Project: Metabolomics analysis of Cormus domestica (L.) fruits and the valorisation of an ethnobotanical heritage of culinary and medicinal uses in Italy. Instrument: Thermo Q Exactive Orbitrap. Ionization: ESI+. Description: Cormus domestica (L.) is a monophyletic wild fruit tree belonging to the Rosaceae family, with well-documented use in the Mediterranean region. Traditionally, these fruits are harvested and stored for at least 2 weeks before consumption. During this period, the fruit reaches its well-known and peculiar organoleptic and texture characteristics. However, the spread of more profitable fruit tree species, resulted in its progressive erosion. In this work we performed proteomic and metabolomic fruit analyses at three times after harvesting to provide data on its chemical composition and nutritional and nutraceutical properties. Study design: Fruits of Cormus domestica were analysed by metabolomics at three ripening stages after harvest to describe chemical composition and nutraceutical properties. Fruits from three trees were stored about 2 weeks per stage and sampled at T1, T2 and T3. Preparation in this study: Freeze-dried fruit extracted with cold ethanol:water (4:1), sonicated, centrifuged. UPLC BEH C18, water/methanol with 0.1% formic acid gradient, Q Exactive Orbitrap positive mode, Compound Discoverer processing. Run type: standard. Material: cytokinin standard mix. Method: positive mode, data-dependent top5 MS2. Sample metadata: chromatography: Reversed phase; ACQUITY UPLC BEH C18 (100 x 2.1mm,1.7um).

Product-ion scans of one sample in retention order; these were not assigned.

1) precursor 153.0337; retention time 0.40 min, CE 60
strong (>30%): 84.9598 97.0077
medium (5-30%): 56.9650 102.9703 111.0233 78.9970 125.0026 120.9809

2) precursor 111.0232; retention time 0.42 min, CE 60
strong (>30%): 97.0077 111.0233
medium (5-30%): 78.9971 60.9866
weak (<5%): 93.0129 83.0492 94.0289

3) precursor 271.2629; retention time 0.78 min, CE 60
strong (>30%): 57.0701 69.0699 271.2617 71.0856 103.0755 81.0698 83.0855 95.0857 67.0542 55.0545
medium (5-30%): 208.9844 117.0912 97.1012 79.0543 73.0648 85.1012 109.1011 93.0699 71.0491 97.0649 91.0543 107.0854

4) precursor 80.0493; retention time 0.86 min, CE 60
strong (>30%): 80.0495
weak (<5%): 53.0389

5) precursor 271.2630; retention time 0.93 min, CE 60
strong (>30%): 57.0701 69.0699 81.0699 271.2608 55.0544 67.0543 71.0855 103.0756 95.0854 83.0855 208.9850
medium (5-30%): 117.0910 79.0543 97.1015 93.0700 252.9754 135.1170 109.1015 85.1015 71.0491 59.0492 73.0648

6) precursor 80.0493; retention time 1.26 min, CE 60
strong (>30%): 80.0495
weak (<5%): 53.0387

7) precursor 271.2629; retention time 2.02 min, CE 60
strong (>30%): 57.0701 69.0699 271.2616 71.0855 55.0545 95.0854 81.0699 103.0755 67.0543
medium (5-30%): 83.0855 109.1014 97.1013 79.0542 85.1013 208.9841 59.0492 93.0701 252.9739 117.0910 71.0492 121.1015 135.1176

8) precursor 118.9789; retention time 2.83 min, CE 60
strong (>30%): 105.0034 86.9928
medium (5-30%): 91.0542 68.9821 90.9478 72.9373 56.9424 104.9635 59.0687 59.9304
weak (<5%): 92.0495 58.0652

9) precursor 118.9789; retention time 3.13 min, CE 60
strong (>30%): 105.0034 86.9928
medium (5-30%): 91.0542 68.9822 56.9424 72.9372 90.9478 104.9634 60.0764 59.0685
weak (<5%): 92.0496 59.9304 65.0386 58.0652

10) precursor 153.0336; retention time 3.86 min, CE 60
strong (>30%): 84.9598
medium (5-30%): 111.0233 97.0077 102.9703 56.9649 78.9970 125.0390 88.9526 139.0179 120.9810 107.0009
weak (<5%): 65.0385 106.9637 79.0543 95.0491

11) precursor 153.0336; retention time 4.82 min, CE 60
strong (>30%): 84.9597 111.0233 97.0077
medium (5-30%): 56.9649 102.9703 88.9526 78.9970 107.0009 125.0390 139.0181 120.9808 106.9636 60.9577
weak (<5%): 65.0386 111.0440 121.0167 79.0542 93.0701 95.0492

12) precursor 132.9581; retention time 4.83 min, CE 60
strong (>30%): 105.0034 86.9927
medium (5-30%): 123.0139 119.0190 68.9822 56.9424 72.9372 90.9477
weak (<5%): 105.0698 91.0241 59.9304 104.9635
